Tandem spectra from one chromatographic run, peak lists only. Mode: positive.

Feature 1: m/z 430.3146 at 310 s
Dominant [> 40 %]: 224.117; 267.176 | Intermediate [10–40 %]: 133.070; 155.092; 195.083; 198.960; 209.096; 210.102; 226.134; 234.150; 240.152; 263.153; 311.270; 313.934

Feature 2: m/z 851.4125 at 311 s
Dominant [> 40 %]: 437.193 | Intermediate [10–40 %]: 438.188; 439.213 | Minor [≤ 10 %]: 155.988; 158.970; 235.972; 306.206; 359.093; 421.736; 437.127; 493.599; 524.951; 527.046; 807.999

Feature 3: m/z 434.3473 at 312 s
Dominant [> 40 %]: 84.971; 131.079; 172.122; 173.100; 213.124; 215.143; 230.166; 271.209; 303.114; 429.760 | Intermediate [10–40 %]: 66.985; 71.060; 214.125; 229.159

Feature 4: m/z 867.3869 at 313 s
Dominant [> 40 %]: 453.166 | Intermediate [10–40 %]: 454.169; 455.167 | Minor [≤ 10 %]: 133.984; 246.038; 261.879; 263.139; 283.983; 296.090; 335.948; 437.191; 439.215; 454.321; 817.979

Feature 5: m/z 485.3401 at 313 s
Dominant [> 40 %]: 485.334 | Intermediate [10–40 %]: 72.984; 185.011; 207.010; 283.118; 317.182; 327.189; 340.255; 344.210; 357.222; 369.253; 394.950; 409.273; 441.309

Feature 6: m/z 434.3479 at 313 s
Dominant [> 40 %]: 107.087; 119.084; 154.025; 161.097; 173.095; 196.132; 201.129; 213.124; 215.141; 228.147; 271.207; 272.207; 278.081 | Intermediate [10–40 %]: 227.074

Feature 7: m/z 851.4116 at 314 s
Dominant [> 40 %]: 437.193 | Intermediate [10–40 %]: 438.195; 439.200 | Minor [≤ 10 %]: 127.039; 134.998; 151.970; 298.207; 303.125; 309.250; 390.080; 392.076; 433.379; 592.776; 807.978

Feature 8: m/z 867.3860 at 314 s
Dominant [> 40 %]: 453.168; 454.164 | Intermediate [10–40 %]: 345.259; 437.192; 455.170; 456.170 | Minor [≤ 10 %]: 202.134; 304.894; 368.943; 438.200; 452.897; 526.932; 724.281; 771.985

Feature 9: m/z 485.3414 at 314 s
Dominant [> 40 %]: 107.968; 124.983; 146.100; 246.133; 254.069; 358.226; 394.400; 397.227; 399.174; 410.740; 410.845; 411.253; 440.237; 441.317

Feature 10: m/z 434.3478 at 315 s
Dominant [> 40 %]: 159.081; 173.096; 185.100; 187.114; 215.145; 229.157; 242.162; 269.193; 271.206 | Intermediate [10–40 %]: 109.106; 160.086; 212.162; 216.117; 322.804

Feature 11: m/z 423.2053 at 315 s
Dominant [> 40 %]: 423.199 | Intermediate [10–40 %]: 119.107; 174.104; 198.133; 227.120; 283.239; 295.183; 313.200; 329.891; 335.872; 341.225; 349.961; 375.984; 399.010

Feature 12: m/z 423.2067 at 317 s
Dominant [> 40 %]: 154.075; 160.089; 186.104; 187.115; 215.146; 228.135; 243.134; 253.223; 257.099; 258.196; 280.109; 349.232; 389.342; 409.237

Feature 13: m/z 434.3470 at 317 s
Dominant [> 40 %]: 159.083; 173.097; 174.092; 201.129; 213.127; 215.140; 269.193; 271.208 | Intermediate [10–40 %]: 115.052; 131.091; 158.075; 173.001; 188.120; 353.713

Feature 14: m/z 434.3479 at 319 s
Dominant [> 40 %]: 145.096; 173.095; 187.112; 201.128; 214.132; 271.204 | Intermediate [10–40 %]: 159.082; 160.083; 174.105; 213.128; 215.147; 229.163; 243.170; 272.214

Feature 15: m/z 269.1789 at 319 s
Dominant [> 40 %]: 95.085; 109.100; 139.076; 151.153; 161.103 | Intermediate [10–40 %]: 46.987; 104.066; 107.043; 108.088; 137.103; 149.130; 167.140; 177.114; 195.133

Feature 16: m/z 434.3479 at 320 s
Dominant [> 40 %]: 159.083; 173.096; 187.113; 201.124; 271.203 | Intermediate [10–40 %]: 145.064; 160.086; 199.112; 200.114; 213.127; 214.131; 215.143; 272.209; 434.346

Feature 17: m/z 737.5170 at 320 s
Dominant [> 40 %]: 243.948; 291.152; 386.253; 437.196; 514.890; 534.056; 567.799; 593.814; 598.139; 616.062; 620.214; 649.655; 695.436; 714.279

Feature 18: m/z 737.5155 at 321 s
Dominant [> 40 %]: 135.005; 157.061; 202.958; 259.960; 380.175; 450.790; 456.066; 468.497; 521.477; 533.734; 576.960; 597.910; 651.945; 735.590

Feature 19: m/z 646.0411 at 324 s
Dominant [> 40 %]: 100.113; 159.045; 201.090; 276.078; 277.075; 290.094 | Intermediate [10–40 %]: 177.119; 186.008; 278.090; 416.991; 476.074; 477.082; 504.608; 572.929

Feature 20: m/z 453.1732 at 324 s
Dominant [> 40 %]: 169.102; 171.080; 173.034; 173.098; 187.057; 189.132; 198.099; 227.135; 249.131; 331.146; 349.149; 366.873; 378.159; 450.738

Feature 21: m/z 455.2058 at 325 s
Dominant [> 40 %]: 119.086; 121.064; 129.066; 143.085; 147.084; 159.080; 179.085; 181.099; 193.101; 195.117; 196.126; 261.123; 263.140; 359.130

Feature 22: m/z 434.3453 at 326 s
Dominant [> 40 %]: 149.066; 159.080; 187.108; 271.204 | Intermediate [10–40 %]: 105.069; 144.083; 199.114; 201.124; 213.124; 215.146; 223.966; 228.147; 272.210; 313.704

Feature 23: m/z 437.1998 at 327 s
Dominant [> 40 %]: 105.069; 159.083; 174.096; 175.112; 213.129; 214.126; 223.047; 228.150; 271.206; 272.220; 278.084; 303.128; 320.801; 434.356

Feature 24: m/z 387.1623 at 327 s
Dominant [> 40 %]: 254.076; 270.077; 271.082; 331.092; 332.094 | Intermediate [10–40 %]: 105.078; 142.055; 182.052; 195.052; 210.081; 226.089; 232.096; 269.099; 298.117

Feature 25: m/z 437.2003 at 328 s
Dominant [> 40 %]: 131.091; 147.074; 160.085; 174.098; 187.112; 214.137; 228.148; 229.156; 271.207; 272.210 | Intermediate [10–40 %]: 129.064; 133.066; 173.094; 175.119

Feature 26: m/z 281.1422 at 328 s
Dominant [> 40 %]: 121.028; 133.066 | Intermediate [10–40 %]: 105.068; 105.143; 114.065; 126.085; 167.083; 181.066; 187.139; 187.919; 192.895; 196.112; 203.926; 264.896

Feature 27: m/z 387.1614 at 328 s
Dominant [> 40 %]: 254.080; 270.075; 331.093 | Intermediate [10–40 %]: 112.017; 129.075; 182.085; 201.865; 226.084; 237.068; 242.079; 255.081; 268.094; 271.078; 284.090

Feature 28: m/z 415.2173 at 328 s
Dominant [> 40 %]: 133.065 | Intermediate [10–40 %]: 95.050; 105.070; 134.069 | Minor [≤ 10 %]: 102.898; 103.054; 106.073; 107.084; 113.057; 117.978; 119.083; 179.975; 272.845; 357.357

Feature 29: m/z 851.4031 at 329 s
Dominant [> 40 %]: 437.191; 438.194 | Intermediate [10–40 %]: 402.209; 439.192; 609.833; 665.240; 808.023 | Minor [≤ 10 %]: 61.068; 302.065; 303.135; 424.942; 441.048; 527.475; 807.975

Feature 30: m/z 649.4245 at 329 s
Dominant [> 40 %]: 105.076; 139.012; 263.088; 303.156; 409.172; 437.185; 603.415; 604.407; 646.027 | Intermediate [10–40 %]: 255.155; 380.171; 455.926; 561.358; 593.338

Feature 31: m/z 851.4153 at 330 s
Dominant [> 40 %]: 165.861; 300.031; 323.154; 358.144; 437.184; 438.197; 479.177; 589.969; 808.017 | Intermediate [10–40 %]: 407.098; 440.116; 556.061; 617.659; 675.976

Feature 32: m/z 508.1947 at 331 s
Dominant [> 40 %]: 112.111; 198.036; 345.208; 377.107; 396.074; 397.077 | Intermediate [10–40 %]: 198.060; 205.067; 279.111; 348.819; 353.837; 378.119; 409.080; 410.081

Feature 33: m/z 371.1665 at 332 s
Dominant [> 40 %]: 270.076; 284.090 | Intermediate [10–40 %]: 226.086; 239.080; 252.066; 253.097; 254.082; 268.096; 271.080; 285.093 | Minor [≤ 10 %]: 208.075; 224.070; 236.069; 240.086

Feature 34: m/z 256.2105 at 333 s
Dominant [> 40 %]: 171.104 | Intermediate [10–40 %]: 70.909; 131.086; 156.077; 157.091; 170.098; 184.112; 185.117; 185.136; 197.106; 198.130; 226.083; 238.188; 254.152

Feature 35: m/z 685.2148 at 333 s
Dominant [> 40 %]: 354.096; 355.098; 356.089 | Intermediate [10–40 %]: 140.950; 209.068; 256.990; 300.033; 322.036; 347.909; 357.109; 372.093; 415.343; 460.186; 681.493

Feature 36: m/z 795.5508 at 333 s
Dominant [> 40 %]: 132.068; 158.965; 276.987; 381.461; 412.796; 437.199; 439.257; 521.578; 534.065; 563.558; 592.278; 725.091; 758.387; 783.609

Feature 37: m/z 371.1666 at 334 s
Dominant [> 40 %]: 254.083; 270.076; 284.091 | Intermediate [10–40 %]: 208.075; 210.091; 226.086; 236.069; 239.080; 252.065; 253.097; 268.097; 271.078 | Minor [≤ 10 %]: 224.071; 255.084

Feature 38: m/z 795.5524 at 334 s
Dominant [> 40 %]: 328.919; 329.172; 330.137; 336.152; 357.139; 366.162; 375.857; 467.769; 491.232; 527.197; 544.218; 575.594; 612.717; 725.182

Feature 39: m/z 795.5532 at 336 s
Dominant [> 40 %]: 329.237; 379.109; 406.809; 438.886; 482.279; 488.796; 525.280; 525.832; 543.754; 587.401; 663.142; 669.961; 685.396; 769.786

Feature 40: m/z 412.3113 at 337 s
Dominant [> 40 %]: 133.065 | Intermediate [10–40 %]: 105.070; 134.068; 142.072; 283.267 | Minor [≤ 10 %]: 76.884; 91.054; 123.113; 124.122; 202.104; 268.093; 268.148; 312.251; 392.222

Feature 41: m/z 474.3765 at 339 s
Dominant [> 40 %]: 105.071; 123.115; 159.084; 182.080; 283.146; 296.865; 309.218; 311.242; 339.222 | Intermediate [10–40 %]: 73.881; 173.099; 229.152; 267.175; 387.150

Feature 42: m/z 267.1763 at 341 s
Dominant [> 40 %]: 98.986 | Minor [≤ 10 %]: 44.905; 58.974; 74.068; 86.958; 133.071; 144.062; 156.884; 170.091; 180.109; 180.959; 184.075; 191.934; 224.953

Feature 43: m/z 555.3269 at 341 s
Dominant [> 40 %]: 289.154 | Intermediate [10–40 %]: 84.062; 117.962; 174.094; 177.030; 195.093; 201.102; 233.089; 233.128; 234.171; 243.103; 286.905; 317.161; 477.252

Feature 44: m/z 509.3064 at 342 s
Dominant [> 40 %]: 66.092; 109.106; 133.062; 158.015; 159.080; 164.150; 177.031; 215.117; 243.137; 255.174; 260.129; 265.116; 289.159; 307.164

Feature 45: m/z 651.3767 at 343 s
Dominant [> 40 %]: 337.174; 355.183 | Intermediate [10–40 %]: 133.064; 159.080; 255.175; 338.177; 353.142; 371.156 | Minor [≤ 10 %]: 123.119; 135.023; 156.025; 158.997; 172.814; 356.188

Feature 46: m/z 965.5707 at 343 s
Dominant [> 40 %]: 337.176 | Intermediate [10–40 %]: 338.178; 355.185 | Minor [≤ 10 %]: 159.086; 338.001; 339.183; 356.194; 560.889

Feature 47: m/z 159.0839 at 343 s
Dominant [> 40 %]: 115.053; 128.058; 144.057 | Intermediate [10–40 %]: 103.049; 105.069; 107.045; 114.042; 123.044; 141.067; 143.945; 144.160; 145.081; 157.061 | Minor [≤ 10 %]: 145.062

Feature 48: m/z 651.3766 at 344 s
Dominant [> 40 %]: 159.080; 337.177 | Intermediate [10–40 %]: 98.976; 131.086; 133.063; 145.063; 160.080; 255.175; 256.176; 353.144; 355.181; 356.195; 389.155 | Minor [≤ 10 %]: 338.178

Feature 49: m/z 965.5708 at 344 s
Dominant [> 40 %]: 337.178 | Intermediate [10–40 %]: 338.174; 355.187 | Minor [≤ 10 %]: 107.974; 185.103; 212.820; 242.077; 247.235; 269.983; 356.189; 357.208; 359.173; 494.794; 635.333

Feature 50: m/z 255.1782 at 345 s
Dominant [> 40 %]: 133.064; 144.057; 159.079 | Intermediate [10–40 %]: 103.055; 115.053; 116.976; 129.065; 131.090; 141.069; 145.063; 157.066; 160.085; 172.118; 215.123

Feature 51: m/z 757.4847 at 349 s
Dominant [> 40 %]: 225.976; 232.099; 273.122; 288.911; 290.951; 306.199; 357.146; 392.403; 393.109; 407.172; 452.270; 537.123; 611.781; 670.770

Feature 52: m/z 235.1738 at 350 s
Dominant [> 40 %]: 179.107 | Intermediate [10–40 %]: 105.073; 107.050; 135.082; 163.072; 180.110; 219.135; 235.170 | Minor [≤ 10 %]: 108.048; 142.124; 146.078; 178.119; 191.131; 194.044

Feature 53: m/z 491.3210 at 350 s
Dominant [> 40 %]: 257.150; 258.154 | Intermediate [10–40 %]: 235.170; 250.019; 270.988; 275.156; 276.202; 287.997; 308.928; 329.114; 358.189; 403.332; 420.188; 450.477

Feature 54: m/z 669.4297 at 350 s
Dominant [> 40 %]: 123.077; 141.051; 141.096; 142.062; 201.074; 230.918; 310.978; 319.284; 370.137; 406.006; 418.827; 438.848; 533.260; 541.954

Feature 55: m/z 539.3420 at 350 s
Dominant [> 40 %]: 152.943; 307.146; 479.316; 480.311 | Intermediate [10–40 %]: 85.037; 117.069; 219.114; 263.117; 355.654; 366.036; 368.970; 374.842; 455.323; 479.194

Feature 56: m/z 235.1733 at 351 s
Dominant [> 40 %]: 105.067; 115.057; 134.109; 179.105; 180.108; 219.135 | Intermediate [10–40 %]: 100.967; 107.041; 117.071; 136.047; 149.052; 156.070; 162.099; 220.144

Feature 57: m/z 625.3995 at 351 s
Dominant [> 40 %]: 104.994; 113.049; 136.073; 287.040; 287.156; 331.183; 339.288; 375.241; 375.305; 400.857; 478.096; 559.996; 585.978; 623.330

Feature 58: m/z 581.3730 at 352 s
Dominant [> 40 %]: 581.367 | Minor [≤ 10 %]: 172.065; 199.090; 200.100; 205.116; 212.037; 220.939; 273.122; 285.686; 298.179; 303.138; 342.256; 468.803; 470.783

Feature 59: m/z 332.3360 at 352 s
Dominant [> 40 %]: 240.268; 241.274 | Intermediate [10–40 %]: 91.058; 146.097; 154.018; 155.077; 181.795; 189.891; 194.918; 224.214; 224.971; 226.035; 247.060; 249.182

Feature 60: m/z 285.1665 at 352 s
Dominant [> 40 %]: 173.035 | Intermediate [10–40 %]: 63.924; 95.049; 97.003; 117.066; 130.952; 141.013; 144.079; 147.116; 184.119; 185.846; 190.937; 207.030; 268.210

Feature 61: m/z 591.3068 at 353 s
Dominant [> 40 %]: 307.142; 308.147 | Intermediate [10–40 %]: 179.066; 215.082; 285.740; 305.151; 309.158; 318.844; 326.865; 419.160; 464.027; 502.019; 525.124; 588.365

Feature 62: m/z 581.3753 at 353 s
Dominant [> 40 %]: 111.046; 127.039; 138.074; 149.015; 155.069; 222.150; 240.920; 298.248; 307.126; 307.150; 309.849; 348.172; 367.328; 525.708

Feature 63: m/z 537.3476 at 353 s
Dominant [> 40 %]: 145.122; 147.100; 159.095; 186.076; 199.095; 225.079; 250.168; 259.117; 266.979; 279.214; 373.149; 405.172; 498.253; 531.267

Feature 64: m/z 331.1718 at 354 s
Dominant [> 40 %]: 121.061; 219.042 | Intermediate [10–40 %]: 91.052; 102.995; 109.064; 116.038; 127.013; 149.098; 187.012; 225.079; 240.268; 241.277; 243.065; 275.109

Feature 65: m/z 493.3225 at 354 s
Dominant [> 40 %]: 127.039; 159.085; 189.064; 198.968; 262.091; 264.203; 287.155; 308.320; 321.079; 365.868; 368.354; 393.073; 419.174; 420.192

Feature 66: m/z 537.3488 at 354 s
Dominant [> 40 %]: 537.342 | Intermediate [10–40 %]: 137.848; 146.090; 157.066; 199.100; 199.901; 204.981; 299.063; 326.875; 347.059; 374.003; 381.184; 381.919; 429.488

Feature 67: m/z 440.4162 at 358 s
Dominant [> 40 %]: 283.263; 340.318 | Intermediate [10–40 %]: 128.107; 284.267; 300.283; 341.326 | Minor [≤ 10 %]: 46.912; 93.087; 198.054; 218.858; 259.158; 315.063; 342.171; 385.338

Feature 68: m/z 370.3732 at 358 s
Dominant [> 40 %]: 100.111; 142.159; 202.179 | Intermediate [10–40 %]: 56.908; 143.157 | Minor [≤ 10 %]: 105.070; 123.104; 142.041; 142.184; 177.079; 185.117; 238.996; 254.006; 273.207

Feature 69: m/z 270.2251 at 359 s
Dominant [> 40 %]: 171.104 | Intermediate [10–40 %]: 130.047; 143.096; 156.077; 157.099; 157.995; 168.977; 170.097; 171.835; 183.096; 198.125; 209.120; 214.010; 221.054

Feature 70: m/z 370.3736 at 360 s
Dominant [> 40 %]: 142.159 | Intermediate [10–40 %]: 100.112; 202.179; 370.370 | Minor [≤ 10 %]: 95.089; 109.108; 143.158; 171.077; 209.074; 251.968; 263.108; 271.083; 312.926; 320.976

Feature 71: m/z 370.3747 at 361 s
Dominant [> 40 %]: 142.157 | Intermediate [10–40 %]: 100.110; 110.064; 210.157; 219.999; 226.074; 228.192; 254.974; 258.082; 266.186; 279.084; 317.296; 324.326; 357.259

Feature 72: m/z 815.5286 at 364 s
Dominant [> 40 %]: 139.082; 213.134; 251.093; 291.237; 367.770; 392.454; 432.732; 455.318; 463.243; 468.794; 483.843; 616.081; 729.432; 742.982

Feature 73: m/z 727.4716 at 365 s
Dominant [> 40 %]: 727.462 | Intermediate [10–40 %]: 257.772; 281.240; 289.223; 295.132; 303.145; 336.130; 451.132; 507.111; 508.492; 685.427; 685.475; 686.415; 720.205

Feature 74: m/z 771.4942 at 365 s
Dominant [> 40 %]: 771.484 | Intermediate [10–40 %]: 196.227; 230.851; 243.109; 301.146; 316.173; 343.143; 371.148; 379.027; 450.752; 540.158; 606.050; 700.373; 741.333

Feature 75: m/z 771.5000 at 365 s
Dominant [> 40 %]: 135.003; 252.970; 279.134; 286.107; 305.121; 316.198; 341.229; 351.769; 405.221; 406.805; 708.112; 710.805; 768.296; 769.041

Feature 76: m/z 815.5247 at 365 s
Dominant [> 40 %]: 815.516 | Intermediate [10–40 %]: 117.093; 119.087; 133.985; 196.182; 226.952; 378.044; 524.555; 662.200; 712.243; 729.406; 748.287; 758.080; 802.943

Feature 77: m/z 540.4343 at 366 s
Dominant [> 40 %]: 123.118; 283.263; 340.320 | Intermediate [10–40 %]: 83.043; 102.091; 103.094; 124.118; 199.025; 284.268; 341.324; 366.346; 425.949; 537.336; 540.440

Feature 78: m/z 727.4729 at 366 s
Dominant [> 40 %]: 279.058; 299.187; 392.206; 435.228; 467.830; 539.955; 574.750; 600.614; 641.352; 642.337; 673.386; 685.433; 685.563; 725.499

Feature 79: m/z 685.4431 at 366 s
Dominant [> 40 %]: 683.433; 685.447 | Intermediate [10–40 %]: 170.094; 218.070; 227.991; 257.147; 283.293; 287.148; 375.190; 405.189; 416.111; 440.760; 465.229; 568.525

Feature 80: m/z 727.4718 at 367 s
Dominant [> 40 %]: 129.963; 202.083; 230.108; 266.174; 273.132; 280.223; 301.141; 301.174; 473.789; 504.685; 602.322; 629.407; 641.326; 689.816

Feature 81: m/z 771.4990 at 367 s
Dominant [> 40 %]: 129.988; 185.090; 202.086; 221.184; 247.104; 287.034; 292.931; 301.149; 397.152; 446.049; 485.068; 624.688; 685.378; 760.754

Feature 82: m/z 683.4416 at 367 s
Dominant [> 40 %]: 683.433 | Intermediate [10–40 %]: 597.318 | Minor [≤ 10 %]: 133.069; 142.060; 175.133; 197.008; 204.054; 258.150; 287.165; 405.167; 423.397; 429.142; 485.155; 598.329

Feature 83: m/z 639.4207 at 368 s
Dominant [> 40 %]: 171.062; 237.099; 288.158; 361.193; 392.206; 553.295 | Intermediate [10–40 %]: 142.065; 170.913; 215.924; 272.159; 295.358; 412.073; 436.358; 592.786

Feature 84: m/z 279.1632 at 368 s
Dominant [> 40 %]: 149.024 | Intermediate [10–40 %]: 121.028; 150.027 | Minor [≤ 10 %]: 62.966; 66.895; 148.986; 167.045

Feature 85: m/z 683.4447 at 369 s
Dominant [> 40 %]: 683.436 | Minor [≤ 10 %]: 133.062; 158.103; 218.073; 249.208; 320.998; 391.182; 419.174; 419.856; 420.964; 597.328; 598.311; 648.357; 680.466

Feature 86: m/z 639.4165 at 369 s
Dominant [> 40 %]: 271.158; 301.143; 325.049; 361.193; 383.173; 443.002; 553.307; 554.289 | Intermediate [10–40 %]: 186.096; 243.128; 297.074; 371.241; 487.855; 519.249

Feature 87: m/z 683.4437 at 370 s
Dominant [> 40 %]: 182.989; 218.085; 243.125; 244.116; 259.123; 272.166; 315.183; 326.869; 331.170; 350.211; 383.159; 474.878; 597.336; 597.342

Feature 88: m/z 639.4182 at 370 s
Dominant [> 40 %]: 48.904; 121.068; 184.097; 213.198; 215.088; 273.240; 274.133; 279.046; 286.922; 301.135; 355.377; 421.364; 553.291; 554.309

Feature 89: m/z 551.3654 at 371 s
Dominant [> 40 %]: 113.062; 133.088; 155.069; 156.080; 167.153; 199.090; 259.129; 303.138; 365.226; 387.277; 419.181; 465.242; 481.314; 528.537

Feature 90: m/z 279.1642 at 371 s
Dominant [> 40 %]: 149.024 | Intermediate [10–40 %]: 98.983; 107.846; 109.079; 121.027; 132.036; 134.919; 144.979; 150.029; 173.003; 176.958; 177.053; 223.135; 259.132

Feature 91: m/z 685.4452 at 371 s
Dominant [> 40 %]: 683.435 | Intermediate [10–40 %]: 133.062; 133.084; 142.162; 242.018; 259.867; 273.135; 301.137; 371.164; 497.193; 535.082; 590.768; 621.112; 672.447

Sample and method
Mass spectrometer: maXis
Study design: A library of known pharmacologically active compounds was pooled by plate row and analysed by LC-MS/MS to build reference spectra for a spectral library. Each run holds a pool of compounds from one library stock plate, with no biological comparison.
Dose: 10 µM
Run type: standard
Extract: methanol
Project: NIH Pharmacologically Active Library
